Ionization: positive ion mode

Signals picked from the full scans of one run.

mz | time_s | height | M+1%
571.086 | 272 | 1.7e2 | 30
579.161 | 273 | 4.6e3 | 33
433.105 | 273 | 2.2e3 | 25
530.057 | 273 | 4.6e2 | 24
676.114 | 273 | 3.0e2 | 30
503.187 | 276 | 1.4e2 | -
184.985 | 277 | 1.7e2 | -
346.996 | 284 | 3.2e2 | -
348.992 | 285 | 1.7e2 | 18
409.179 | 285 | 1.7e2 | -
369.189 | 285 | 1.5e2 | 21
355.115 | 285 | 2.5e2 | 21
903.147 | 289 | 2.4e2 | 44
805.129 | 290 | 3.9e2 | 39
431.113 | 290 | 2.1e2 | -
465.052 | 290 | 1.8e2 | -
355.010 | 290 | 1.7e2 | -
436.021 | 290 | 1.5e2 | -
737.079 | 290 | 3.9e3 | 32
1077.161 | 290 | 1.6e3 | 47
363.064 | 290 | 6.1e2 | 22
207.409 | 290 | 6.0e2 | -
735.083 | 290 | 5.3e2 | -
341.082 | 290 | 5.3e2 | -
703.145 | 290 | 4.6e2 | 34
1417.241 | 290 | 4.5e2 | 66
323.072 | 290 | 4.2e2 | 18
1075.160 | 290 | 3.9e2 | 61
730.081 | 290 | 2.8e2 | 53
681.162 | 290 | 2.0e2 | -
373.073 | 290 | 1.8e2 | -
603.062 | 290 | 1.7e2 | 28
209.077 | 290 | 1.5e2 | -
1071.166 | 290 | 1.4e2 | 47
621.073 | 290 | 1.4e2 | 34
771.096 | 290 | 1.4e2 | -
207.045 | 291 | 2.0e3 | -
225.071 | 291 | 9.8e2 | -
340.073 | 291 | 9.8e2 | -
647.123 | 291 | 8.6e2 | 32
208.071 | 291 | 8.5e2 | -
339.068 | 291 | 5.0e2 | -
397.007 | 291 | 4.1e2 | -
207.477 | 291 | 4.1e2 | -
175.037 | 291 | 3.9e2 | -
319.025 | 291 | 3.6e2 | -
355.066 | 291 | 2.0e2 | -
226.080 | 291 | 1.6e2 | -
207.287 | 291 | 1.6e2 | -
394.039 | 291 | 7.1e2 | 30
438.028 | 291 | 5.3e2 | 18
655.210 | 291 | 1.7e2 | 41
325.057 | 291 | 1.5e2 | -
353.014 | 292 | 4.2e2 | 18
182.188 | 292 | 4.8e2 | 17
763.155 | 292 | 1.9e2 | -
231.974 | 293 | 3.2e2 | 8
207.050 | 295 | 1.9e3 | -
358.109 | 295 | 4.0e2 | 18
436.012 | 295 | 2.7e2 | 38
737.080 | 295 | 4.6e3 | 31
396.999 | 295 | 1.6e3 | -
398.999 | 295 | 7.2e2 | 22
735.082 | 295 | 6.1e2 | 45
730.081 | 295 | 5.4e2 | 46
703.146 | 295 | 3.6e2 | -
379.040 | 295 | 3.2e2 | 18
531.025 | 295 | 3.1e2 | 24
398.009 | 295 | 3.0e2 | -
734.075 | 295 | 2.1e2 | -
435.023 | 295 | 1.9e2 | -
207.413 | 295 | 1.8e2 | -
325.054 | 295 | 1.6e2 | -
690.195 | 296 | 3.5e2 | -
350.110 | 296 | 1.3e3 | 23
160.042 | 296 | 3.3e2 | -
178.035 | 297 | 2.7e2 | -
114.037 | 297 | 2.4e2 | -
574.033 | 297 | 1.8e2 | 22
573.269 | 299 | 2.2e2 | 40
537.109 | 316 | 1.4e2 | -
575.175 | 322 | 1.4e2 | -
603.278 | 339 | 2.1e2 | 39
665.278 | 341 | 3.1e2 | 37
241.197 | 349 | 1.6e2 | 29
635.268 | 356 | 2.3e2 | 48
337.103 | 358 | 1.8e2 | -
355.115 | 359 | 3.4e2 | 24
325.105 | 359 | 3.1e2 | 25
545.057 | 359 | 1.8e2 | 25
534.042 | 360 | 2.6e2 | 21
543.206 | 366 | 2.2e2 | 39
342.260 | 373 | 3.5e2 | 25
399.036 | 379 | 3.3e2 | 24
397.038 | 380 | 7.1e2 | -
543.204 | 380 | 2.6e2 | -
525.192 | 380 | 2.4e2 | -
184.985 | 380 | 1.7e2 | -
631.272 | 380 | 1.7e2 | 44
599.125 | 380 | 1.5e2 | 37
